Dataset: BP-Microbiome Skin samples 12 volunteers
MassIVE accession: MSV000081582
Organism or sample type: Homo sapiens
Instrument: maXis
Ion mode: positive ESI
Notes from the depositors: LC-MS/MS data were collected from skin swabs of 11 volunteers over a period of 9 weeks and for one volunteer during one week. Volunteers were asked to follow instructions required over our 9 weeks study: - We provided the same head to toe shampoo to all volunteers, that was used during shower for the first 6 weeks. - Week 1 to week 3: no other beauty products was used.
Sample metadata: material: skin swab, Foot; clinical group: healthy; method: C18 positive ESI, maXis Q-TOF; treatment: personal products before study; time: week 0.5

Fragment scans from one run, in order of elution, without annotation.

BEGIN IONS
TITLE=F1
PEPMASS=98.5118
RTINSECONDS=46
76.927 2
77.998 9
86.006 6
86.972 2
87.004 100
88.007 2
88.023 7
89.027 3
90.948 4
95.011 2
95.976 2
96.009 95
97.009 4
END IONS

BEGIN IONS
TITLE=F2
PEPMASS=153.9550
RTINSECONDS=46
109.100 34
112.018 38
113.960 42
117.935 41
125.000 38
130.982 45
131.970 38
135.945 52
135.986 54
137.069 43
149.993 36
153.954 100
END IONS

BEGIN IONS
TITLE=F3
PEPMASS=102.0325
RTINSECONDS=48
79.017 81
88.023 100
96.098 6
97.031 61
END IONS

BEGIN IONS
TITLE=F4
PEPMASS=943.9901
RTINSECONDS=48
232.865 18
374.786 7
455.098 18
550.639 10
734.711 11
768.488 18
773.118 13
819.973 18
820.053 17
845.946 11
846.310 17
851.169 17
864.275 16
869.760 11
892.906 19
923.658 15
926.760 10
943.998 100
END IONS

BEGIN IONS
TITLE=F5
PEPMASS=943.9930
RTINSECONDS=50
337.098 9
478.704 19
546.643 16
546.899 12
586.701 21
624.880 18
660.451 22
737.871 22
748.743 14
783.043 12
824.687 18
824.898 21
838.537 18
839.695 19
839.764 13
895.895 18
902.058 24
943.988 100
END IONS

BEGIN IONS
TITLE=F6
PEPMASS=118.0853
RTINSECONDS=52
104.043 22
118.087 100
END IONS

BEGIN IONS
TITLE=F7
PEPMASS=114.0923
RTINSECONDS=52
96.077 40
114.094 100
END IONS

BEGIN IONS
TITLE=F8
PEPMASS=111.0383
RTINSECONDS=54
81.515 11
87.005 100
90.850 19
98.512 31
99.014 63
99.511 39
99.530 56
107.513 40
108.536 55
END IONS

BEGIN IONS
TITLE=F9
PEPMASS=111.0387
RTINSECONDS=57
87.005 22
91.022 82
93.048 65
97.026 69
99.014 100
100.030 63
END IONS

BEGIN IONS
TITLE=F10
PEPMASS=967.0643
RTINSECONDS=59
261.971 33
281.085 24
331.844 28
370.958 18
383.016 38
453.940 23
480.837 23
495.897 29
563.858 21
590.801 20
677.959 28
789.996 24
808.000 20
808.667 28
872.822 26
922.018 100
922.968 21
923.015 26
END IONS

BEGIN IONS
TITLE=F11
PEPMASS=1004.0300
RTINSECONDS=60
315.099 27
318.219 50
533.032 26
799.562 13
809.509 41
816.771 23
842.503 32
848.068 15
849.117 19
863.777 18
882.882 19
916.987 20
924.110 17
943.988 100
944.966 28
945.046 25
946.048 34
948.924 18
END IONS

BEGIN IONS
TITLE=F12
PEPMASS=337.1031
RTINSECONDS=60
125.033 68
173.126 80
188.928 78
294.046 49
306.888 100
318.268 76
319.280 96
333.846 8
END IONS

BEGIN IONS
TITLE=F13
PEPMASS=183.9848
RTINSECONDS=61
85.065 27
90.945 25
109.065 21
113.961 29
114.936 32
115.978 26
125.033 23
125.964 30
131.971 28
139.115 26
141.981 28
155.068 20
156.973 17
159.970 100
160.976 27
163.114 24
165.093 34
167.106 22
END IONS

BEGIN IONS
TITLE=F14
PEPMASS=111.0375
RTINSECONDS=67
79.015 52
88.023 64
91.026 55
99.015 100
108.015 77
END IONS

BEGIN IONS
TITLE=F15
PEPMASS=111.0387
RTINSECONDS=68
87.009 100
88.023 93
91.007 91
END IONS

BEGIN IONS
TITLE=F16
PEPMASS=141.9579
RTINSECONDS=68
83.021 86
84.045 94
102.010 100
111.033 98
112.853 79
125.038 100
125.109 17
END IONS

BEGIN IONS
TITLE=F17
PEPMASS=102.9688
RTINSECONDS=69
88.022 100
90.524 47
END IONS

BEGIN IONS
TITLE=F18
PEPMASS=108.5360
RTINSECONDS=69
86.009 37
87.005 26
97.517 22
98.511 100
98.576 11
98.809 6
99.535 38
END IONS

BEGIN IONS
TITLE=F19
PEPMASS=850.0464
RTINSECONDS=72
203.058 43
220.954 37
281.035 25
290.932 41
299.931 40
478.796 33
563.005 54
592.010 29
658.599 27
675.982 29
700.998 32
704.624 29
759.882 35
793.331 40
807.999 100
809.000 32
809.031 34
850.038 76
END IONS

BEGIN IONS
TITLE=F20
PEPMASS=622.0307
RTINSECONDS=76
154.097 29
204.045 35
214.932 29
226.951 23
246.938 28
268.918 12
291.071 34
291.937 20
416.950 38
431.915 24
460.905 11
470.981 21
522.842 26
562.170 14
604.008 12
622.028 100
END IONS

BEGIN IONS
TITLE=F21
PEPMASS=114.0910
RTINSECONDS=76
114.093 100
END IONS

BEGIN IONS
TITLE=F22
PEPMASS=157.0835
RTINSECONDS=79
123.027 9
145.549 100
END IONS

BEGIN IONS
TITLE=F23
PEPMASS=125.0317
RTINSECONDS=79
83.057 65
87.993 92
96.011 38
100.034 69
106.939 38
109.069 37
114.098 42
125.029 100
END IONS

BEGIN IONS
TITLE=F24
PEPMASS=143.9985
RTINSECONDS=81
85.065 65
88.021 41
97.066 49
97.100 40
99.036 18
107.091 26
115.051 61
116.989 59
125.094 100
125.984 33
END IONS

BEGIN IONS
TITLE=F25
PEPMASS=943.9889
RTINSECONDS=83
313.200 9
402.784 4
470.903 8
497.124 1
542.644 9
614.661 5
663.843 6
837.807 5
894.005 12
908.147 7
930.121 5
943.991 100
END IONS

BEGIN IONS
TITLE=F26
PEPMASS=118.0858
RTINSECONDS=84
116.974 33
118.088 100
118.547 42
END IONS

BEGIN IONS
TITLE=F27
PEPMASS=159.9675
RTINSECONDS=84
84.959 44
90.971 35
97.969 44
111.081 46
113.962 31
115.985 46
125.986 57
141.950 35
142.095 37
143.995 47
159.968 100
END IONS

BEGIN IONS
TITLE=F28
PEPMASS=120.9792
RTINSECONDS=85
88.019 100
91.021 31
97.034 89
102.972 61
108.892 18
END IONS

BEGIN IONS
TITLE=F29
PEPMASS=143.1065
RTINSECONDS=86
106.939 37
106.963 55
111.042 79
125.095 51
143.104 100
END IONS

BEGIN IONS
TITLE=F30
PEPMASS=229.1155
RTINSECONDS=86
118.088 35
149.050 31
159.968 41
183.112 100
184.122 33
194.219 12
207.057 29
211.105 37
211.992 40
END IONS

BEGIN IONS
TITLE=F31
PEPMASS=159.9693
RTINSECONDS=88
90.948 39
97.972 48
114.089 46
118.073 59
120.974 38
125.022 34
130.982 48
131.005 5
132.944 30
135.959 29
137.985 36
140.986 48
141.955 55
142.121 35
143.068 50
159.967 100
END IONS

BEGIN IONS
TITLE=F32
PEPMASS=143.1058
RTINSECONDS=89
85.064 36
101.066 14
110.093 9
111.042 41
120.038 17
125.093 54
143.105 100
END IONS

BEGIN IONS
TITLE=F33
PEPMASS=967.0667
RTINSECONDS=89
299.915 50
332.943 28
411.948 39
449.943 53
467.952 27
489.855 31
554.752 46
565.989 34
648.784 30
656.815 31
669.624 27
790.990 37
842.659 40
922.002 100
922.099 37
923.034 46
924.020 36
962.933 31
END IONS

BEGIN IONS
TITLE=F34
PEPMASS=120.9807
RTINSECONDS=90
79.018 100
84.960 63
97.024 100
102.970 46
END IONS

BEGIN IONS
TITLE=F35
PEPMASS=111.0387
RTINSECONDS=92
88.017 52
96.008 100
99.010 11
99.038 62
103.894 57
END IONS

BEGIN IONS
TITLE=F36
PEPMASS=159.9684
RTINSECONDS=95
96.089 46
97.969 34
98.965 30
118.047 39
141.090 31
143.997 41
159.967 100
END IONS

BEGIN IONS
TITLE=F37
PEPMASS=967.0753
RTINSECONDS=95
236.966 18
249.064 19
321.929 11
418.909 12
589.338 17
617.173 16
656.031 24
657.972 12
658.242 18
678.957 24
722.631 24
741.852 16
789.975 13
800.345 39
800.396 14
922.019 100
922.673 25
923.002 14
END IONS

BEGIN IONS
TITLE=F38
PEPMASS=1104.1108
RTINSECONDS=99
181.081 25
183.100 100
183.127 29
184.100 18
324.882 13
336.927 17
651.979 16
702.082 14
831.782 16
853.021 14
855.449 14
855.542 17
921.985 14
934.851 20
943.982 23
945.029 18
976.919 13
996.678 14
END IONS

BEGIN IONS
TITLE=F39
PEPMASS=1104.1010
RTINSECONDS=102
181.087 37
181.108 12
182.945 25
183.099 100
184.104 19
185.101 21
475.036 14
493.342 10
511.121 14
606.869 12
707.164 13
758.917 22
790.041 10
871.138 12
909.580 9
928.055 10
953.247 14
1043.596 9
END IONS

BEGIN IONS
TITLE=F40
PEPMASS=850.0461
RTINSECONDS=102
188.917 29
219.011 33
270.923 41
299.929 41
359.090 33
430.928 47
440.956 33
461.968 45
543.960 46
675.984 46
693.967 44
717.542 34
753.020 32
763.069 34
790.259 39
807.995 100
808.999 42
850.051 97
END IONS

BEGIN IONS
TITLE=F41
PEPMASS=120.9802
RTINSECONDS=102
84.683 5
88.021 42
90.526 100
99.530 53
100.519 16
102.056 61
108.542 50
END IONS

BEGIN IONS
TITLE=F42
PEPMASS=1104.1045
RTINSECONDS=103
181.090 18
183.013 8
183.097 100
183.791 5
184.101 27
239.132 12
327.100 9
399.201 13
891.747 9
921.996 8
943.992 5
944.983 18
974.435 7
1013.681 6
1028.565 10
1053.697 5
1058.684 12
1075.073 14
END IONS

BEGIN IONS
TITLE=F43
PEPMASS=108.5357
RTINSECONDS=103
97.514 46
97.564 10
98.512 100
END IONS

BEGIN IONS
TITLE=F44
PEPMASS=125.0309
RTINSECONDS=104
83.100 100
111.031 32
END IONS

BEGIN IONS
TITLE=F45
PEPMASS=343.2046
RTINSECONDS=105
105.031 53
149.954 36
170.975 31
183.091 100
183.171 31
250.947 44
300.907 30
307.059 31
307.202 31
308.168 14
325.304 42
END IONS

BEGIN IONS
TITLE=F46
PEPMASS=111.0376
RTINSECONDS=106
88.022 75
96.011 100
97.028 74
98.012 77
END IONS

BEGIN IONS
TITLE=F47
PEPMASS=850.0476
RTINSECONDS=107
183.104 37
236.960 32
241.956 32
245.940 47
279.943 50
299.925 48
317.935 33
543.955 50
621.937 51
659.936 37
667.080 34
675.971 34
737.801 43
745.798 34
807.994 100
808.078 42
823.883 41
850.047 33
END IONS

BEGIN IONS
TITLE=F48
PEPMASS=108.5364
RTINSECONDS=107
96.007 42
97.583 7
97.626 10
98.512 100
END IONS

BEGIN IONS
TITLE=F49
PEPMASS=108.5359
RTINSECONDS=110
81.289 5
97.514 43
98.510 100
98.864 11
END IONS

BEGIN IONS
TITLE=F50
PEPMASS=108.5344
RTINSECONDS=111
86.998 50
90.347 32
90.943 26
97.516 29
98.514 100
END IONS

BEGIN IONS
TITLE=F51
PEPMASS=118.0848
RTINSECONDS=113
100.992 29
118.087 100
END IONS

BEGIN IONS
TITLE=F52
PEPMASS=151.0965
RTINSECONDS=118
86.994 100
END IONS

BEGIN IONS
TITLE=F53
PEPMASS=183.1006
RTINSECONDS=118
97.971 29
99.042 74
123.039 31
125.058 28
131.971 31
137.116 44
139.116 35
141.962 58
141.981 52
149.977 32
155.061 34
156.130 42
159.971 100
165.085 38
168.980 35
177.983 37
178.985 28
183.099 84
END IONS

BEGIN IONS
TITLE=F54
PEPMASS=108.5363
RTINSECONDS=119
87.002 22
90.949 15
98.511 100
100.203 4
END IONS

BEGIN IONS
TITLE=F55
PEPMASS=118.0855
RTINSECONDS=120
103.149 26
118.088 100
END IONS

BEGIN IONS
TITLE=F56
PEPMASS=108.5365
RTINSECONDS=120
96.009 40
97.511 44
97.546 4
98.513 100
98.550 12
105.019 59
END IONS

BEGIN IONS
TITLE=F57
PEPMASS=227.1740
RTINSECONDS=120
85.066 28
100.115 34
125.091 34
149.062 33
150.079 43
158.959 25
184.984 22
209.172 21
227.178 100
END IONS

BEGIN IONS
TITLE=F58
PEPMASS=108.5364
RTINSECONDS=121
87.005 65
90.945 68
96.009 100
END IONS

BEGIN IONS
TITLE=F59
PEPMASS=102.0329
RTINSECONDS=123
79.019 100
87.717 55
90.530 37
90.981 5
99.532 82
END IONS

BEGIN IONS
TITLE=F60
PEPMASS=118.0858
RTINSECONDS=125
116.963 25
116.978 28
117.877 25
118.087 100
END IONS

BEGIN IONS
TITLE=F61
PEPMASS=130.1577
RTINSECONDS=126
85.065 18
97.030 30
99.013 31
111.969 30
126.163 3
130.156 100
END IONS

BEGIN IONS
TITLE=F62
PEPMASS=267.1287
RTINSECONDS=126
95.049 100
133.081 71
135.098 47
136.058 81
211.105 69
216.236 10
225.937 79
230.025 91
251.205 76
262.061 62
END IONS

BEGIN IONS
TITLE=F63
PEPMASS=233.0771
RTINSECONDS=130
168.074 30
175.086 34
198.985 19
211.070 58
233.077 100
END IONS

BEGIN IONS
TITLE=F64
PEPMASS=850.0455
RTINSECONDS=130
175.990 45
232.926 35
319.927 40
327.992 44
366.028 51
434.008 32
461.084 49
518.098 36
535.872 32
549.898 32
563.972 39
637.125 32
658.007 33
686.744 33
743.086 34
807.998 50
808.992 52
850.045 100
END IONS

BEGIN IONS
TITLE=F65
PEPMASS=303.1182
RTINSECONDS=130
111.124 27
115.087 24
137.059 100
137.083 24
137.924 8
138.867 20
145.058 15
170.088 20
198.122 19
199.164 20
215.066 18
217.076 13
241.082 15
279.049 11
282.891 20
286.962 12
END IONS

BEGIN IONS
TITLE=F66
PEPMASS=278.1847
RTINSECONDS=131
90.986 43
149.019 100
178.029 29
183.142 19
183.169 24
188.068 45
225.152 31
232.747 39
233.126 35
236.006 43
239.122 39
243.154 43
251.218 31
256.845 35
268.065 30
END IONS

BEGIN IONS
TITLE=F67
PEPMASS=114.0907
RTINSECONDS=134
87.055 4
96.079 5
114.088 100
END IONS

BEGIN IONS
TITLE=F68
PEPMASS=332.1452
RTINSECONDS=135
105.031 26
137.057 18
142.935 23
149.061 100
167.071 24
171.111 18
176.116 21
191.139 20
202.911 14
217.082 19
243.092 19
260.076 22
273.133 20
277.074 17
280.233 20
314.200 14
314.690 26
315.127 17
END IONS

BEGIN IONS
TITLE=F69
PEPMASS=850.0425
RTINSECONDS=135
277.170 41
298.869 49
319.014 51
347.129 40
398.074 69
411.940 42
423.115 38
476.033 38
501.171 50
502.165 39
523.961 50
563.957 38
656.983 41
695.964 40
718.634 43
729.166 52
783.084 45
807.988 100
END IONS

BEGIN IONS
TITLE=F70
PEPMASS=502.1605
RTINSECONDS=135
125.100 44
137.059 100
172.053 38
179.065 63
182.057 62
185.076 47
267.983 57
268.954 47
271.133 37
285.123 43
285.174 31
304.119 37
317.079 62
343.115 60
366.024 72
390.099 48
450.926 55
455.789 94
END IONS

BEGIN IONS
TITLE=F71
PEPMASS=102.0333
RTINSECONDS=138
88.023 100
97.032 63
97.073 12
END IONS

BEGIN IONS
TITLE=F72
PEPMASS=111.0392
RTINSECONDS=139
88.021 34
90.001 60
96.011 51
97.036 40
99.012 100
100.922 35
108.035 60
END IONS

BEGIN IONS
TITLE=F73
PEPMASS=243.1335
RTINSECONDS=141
86.094 36
91.057 53
127.121 62
129.053 48
132.101 53
153.089 24
167.070 40
191.107 37
197.126 100
198.134 26
198.943 26
207.135 39
225.131 26
227.131 46
232.884 9
237.916 37
END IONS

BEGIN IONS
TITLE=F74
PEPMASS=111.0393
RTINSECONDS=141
87.003 100
88.023 76
99.008 59
99.026 15
105.025 19
109.034 49
END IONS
